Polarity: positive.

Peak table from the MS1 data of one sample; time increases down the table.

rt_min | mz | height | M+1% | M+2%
11.20 | 154.989 | 4.4e1 | - | -
11.26 | 130.968 | 4.6e1 | - | -
11.27 | 184.987 | 4.2e1 | - | -
11.28 | 149.956 | 4.7e1 | - | -
11.35 | 141.962 | 6.5e1 | - | -
11.40 | 182.965 | 3.6e1 | - | -
11.42 | 154.988 | 3.7e1 | - | -
11.43 | 151.952 | 3.6e1 | - | -
11.45 | 186.959 | 7.3e1 | - | -
11.47 | 335.282 | 3.1e1 | - | -
11.49 | 366.320 | 3.2e1 | - | -
11.51 | 200.203 | 3.7e1 | - | -
11.52 | 130.967 | 4.8e1 | - | -
11.52 | 184.984 | 4.7e1 | - | -
11.53 | 154.984 | 4.7e1 | - | -
11.58 | 153.955 | 3.1e1 | - | -
11.59 | 184.986 | 5.5e1 | - | -
11.60 | 335.281 | 4.5e1 | - | -
11.67 | 141.961 | 7.1e1 | - | -
11.70 | 616.470 | 3.4e1 | 30 | -
11.71 | 186.957 | 6.4e1 | - | -
11.75 | 379.305 | 3.6e1 | - | -
11.77 | 130.009 | 5.4e1 | - | -
11.78 | 335.279 | 5.3e1 | - | -
11.78 | 130.010 | 5.3e1 | - | -
11.80 | 149.954 | 5.3e1 | - | -
11.82 | 366.316 | 4.1e1 | - | -
11.83 | 186.963 | 5.7e1 | - | -
11.84 | 182.972 | 4.2e1 | - | -
11.84 | 423.324 | 3.4e1 | - | -
11.87 | 498.397 | 4.8e1 | - | -
11.87 | 380.323 | 3.4e1 | - | -
11.91 | 335.280 | 5.7e1 | - | -
11.93 | 396.329 | 4.6e1 | - | -
11.97 | 113.965 | 6.5e1 | - | -
11.98 | 335.278 | 5.6e1 | - | -
11.99 | 484.384 | 1.2e2 | - | -
12.00 | 154.988 | 4.2e1 | - | -
12.00 | 423.330 | 3.9e1 | - | -
12.02 | 396.333 | 7.0e1 | - | -
12.02 | 141.962 | 5.1e1 | - | -
12.02 | 379.301 | 4.9e1 | - | -
12.02 | 151.952 | 3.5e1 | - | -
12.02 | 277.186 | 3.1e1 | - | -
12.03 | 542.430 | 4.7e1 | - | -
12.03 | 485.392 | 3.1e1 | - | -
12.04 | 335.282 | 5.8e1 | - | -
12.06 | 379.307 | 5.3e1 | - | -
12.07 | 424.356 | 3.2e1 | - | -
12.08 | 423.335 | 3.4e1 | - | -
12.11 | 380.332 | 4.4e1 | - | -
12.11 | 153.953 | 3.1e1 | - | -
12.12 | 186.958 | 5.0e1 | - | -
12.13 | 143.963 | 3.8e1 | - | -
12.13 | 130.967 | 3.6e1 | - | -
12.13 | 277.177 | 3.4e1 | - | -
12.13 | 366.321 | 5.8e1 | - | -
12.16 | 467.357 | 3.5e1 | - | -
12.16 | 660.491 | 3.1e1 | - | -
12.17 | 141.986 | 3.6e1 | - | -
12.18 | 529.408 | 3.6e1 | - | -
12.19 | 616.462 | 5.7e1 | - | -
12.19 | 335.278 | 6.8e1 | - | -
12.20 | 141.958 | 4.9e1 | - | -
12.21 | 498.399 | 7.6e1 | - | -
12.21 | 184.987 | 6.0e1 | - | -
12.21 | 182.961 | 4.6e1 | - | -
12.22 | 572.438 | 9.4e1 | 42 | -
12.24 | 401.289 | 3.9e1 | - | -
12.24 | 379.304 | 6.2e1 | - | -
12.24 | 149.954 | 5.4e1 | - | -
12.24 | 485.385 | 5.4e1 | - | -
12.25 | 528.409 | 1.2e2 | 34 | -
12.25 | 467.358 | 4.1e1 | - | -
12.27 | 410.347 | 7.9e1 | 28 | -
12.27 | 424.355 | 3.9e1 | - | -
12.27 | 223.988 | 3.2e1 | - | -
12.27 | 445.311 | 3.2e1 | - | -
12.28 | 454.372 | 7.4e1 | - | -
12.30 | 396.335 | 7.9e1 | - | -
12.30 | 468.382 | 4.1e1 | - | -
12.30 | 441.360 | 3.2e1 | - | -
12.31 | 380.327 | 4.6e1 | - | -
12.31 | 277.180 | 3.6e1 | - | -
12.34 | 158.004 | 8.0e1 | - | -
12.36 | 149.953 | 5.3e1 | - | -
12.36 | 366.315 | 4.9e1 | - | -
12.37 | 542.424 | 4.7e1 | - | -
12.37 | 556.437 | 3.3e1 | - | -
12.39 | 182.970 | 5.9e1 | - | -
12.40 | 512.418 | 3.4e1 | - | -
12.40 | 279.164 | 3.3e1 | - | -
12.42 | 410.353 | 4.8e1 | - | -
12.44 | 186.960 | 5.0e1 | - | -
12.46 | 454.375 | 4.9e1 | - | -
12.46 | 468.389 | 3.7e1 | - | -
12.46 | 165.988 | 3.3e1 | - | -
12.48 | 335.277 | 3.9e1 | - | -
12.48 | 380.330 | 3.8e1 | - | -
12.50 | 223.991 | 3.1e1 | - | -
12.52 | 184.987 | 6.3e1 | 16 | -
12.54 | 440.366 | 5.5e1 | - | -
12.54 | 396.341 | 4.4e1 | - | -
12.55 | 410.344 | 4.4e1 | - | -
12.55 | 498.403 | 3.7e1 | - | -
12.57 | 141.959 | 5.1e1 | - | -
12.57 | 182.962 | 5.0e1 | - | -
12.57 | 140.996 | 3.7e1 | - | -
12.59 | 556.443 | 5.4e1 | - | -
12.63 | 143.958 | 3.3e1 | - | -
12.63 | 279.156 | 4.9e1 | - | -
12.63 | 366.318 | 3.2e1 | - | -
12.64 | 440.359 | 5.2e1 | - | -
12.66 | 512.412 | 5.7e1 | - | -
12.67 | 335.278 | 3.8e1 | - | -
12.67 | 600.469 | 3.7e1 | - | -
12.68 | 424.367 | 3.1e1 | - | -
12.69 | 143.965 | 4.0e1 | - | -
12.70 | 600.472 | 3.8e1 | - | -
12.76 | 556.440 | 4.8e1 | - | -
12.76 | 424.360 | 3.3e1 | - | -
12.77 | 528.412 | 5.0e1 | - | -
12.78 | 182.967 | 6.4e1 | - | -
12.78 | 154.980 | 5.1e1 | - | -
12.78 | 600.468 | 3.7e1 | - | -
12.79 | 205.088 | 4.6e1 | - | -
12.79 | 468.385 | 5.6e1 | - | -
12.79 | 186.957 | 3.5e1 | - | -
12.80 | 440.362 | 5.9e1 | - | -
12.81 | 279.162 | 5.2e1 | - | -
12.81 | 153.956 | 3.5e1 | - | -
12.83 | 113.017 | 4.3e1 | - | -
12.83 | 394.349 | 3.2e1 | - | -
12.84 | 130.010 | 3.7e1 | - | -
12.87 | 141.962 | 4.9e1 | - | -
12.90 | 410.354 | 5.2e1 | - | -
12.92 | 484.385 | 6.1e1 | - | -
12.92 | 408.360 | 3.6e1 | - | -
12.93 | 102.508 | 5.4e1 | - | -
12.95 | 614.478 | 3.2e1 | - | -
12.95 | 141.955 | 3.1e1 | - | -
12.96 | 184.986 | 8.2e1 | - | -
12.98 | 498.398 | 3.9e1 | - | -
13.01 | 143.962 | 4.9e1 | - | -
13.02 | 153.954 | 3.2e1 | - | -
13.03 | 151.952 | 3.2e1 | - | -
13.06 | 410.359 | 5.9e1 | - | -
13.07 | 454.369 | 3.8e1 | - | -
13.08 | 570.452 | 4.2e1 | - | -
13.08 | 424.370 | 3.8e1 | - | -
13.09 | 408.357 | 4.1e1 | - | -
13.09 | 394.349 | 3.5e1 | - | -
13.11 | 572.438 | 3.7e1 | - | -
13.12 | 158.968 | 5.3e1 | - | -
13.12 | 528.414 | 4.8e1 | - | -
13.13 | 454.377 | 4.2e1 | - | -
13.13 | 614.487 | 3.9e1 | - | -
13.14 | 103.506 | 3.1e1 | - | -
13.15 | 151.955 | 3.5e1 | - | -
13.16 | 184.987 | 8.6e1 | - | -
13.20 | 396.350 | 4.9e1 | - | -
13.23 | 182.965 | 7.1e1 | - | -
13.23 | 526.428 | 3.9e1 | - | -
13.23 | 570.456 | 3.5e1 | - | -
13.26 | 396.340 | 4.6e1 | - | -
13.27 | 410.363 | 6.9e1 | - | -
13.28 | 182.960 | 7.8e1 | - | -
13.28 | 141.959 | 4.5e1 | - | -
13.29 | 143.961 | 5.2e1 | - | -
13.30 | 184.985 | 9.1e1 | 18 | -
13.30 | 528.408 | 4.8e1 | - | -
13.30 | 526.435 | 4.3e1 | - | -
13.30 | 454.371 | 3.3e1 | - | -
13.31 | 335.281 | 3.2e1 | - | -
13.32 | 101.071 | 4.8e1 | - | -
13.32 | 570.462 | 4.2e1 | - | -
13.32 | 658.512 | 3.7e1 | - | -
13.34 | 223.991 | 4.8e1 | - | -
13.35 | 143.964 | 5.4e1 | - | -
13.35 | 614.484 | 3.7e1 | - | -
13.37 | 115.966 | 4.7e1 | - | -
13.37 | 396.348 | 4.7e1 | - | -
13.37 | 153.953 | 3.9e1 | - | -
13.39 | 154.970 | 4.8e1 | - | -
13.39 | 149.955 | 6.6e1 | - | -
13.39 | 498.402 | 3.5e1 | - | -
13.39 | 142.992 | 3.2e1 | - | -
13.40 | 528.415 | 5.6e1 | - | -
13.40 | 424.376 | 5.0e1 | - | -
13.40 | 141.961 | 3.5e1 | - | -
13.41 | 403.231 | 5.3e1 | - | -
13.43 | 141.986 | 4.9e1 | - | -
13.43 | 440.355 | 4.4e1 | - | -
13.43 | 379.308 | 3.3e1 | - | -
13.43 | 102.128 | 3.1e1 | - | -
13.45 | 223.990 | 5.0e1 | - | -
13.45 | 115.967 | 4.2e1 | - | -
13.46 | 512.414 | 3.6e1 | - | -
13.46 | 834.617 | 3.1e1 | - | -
13.47 | 440.360 | 4.9e1 | - | -
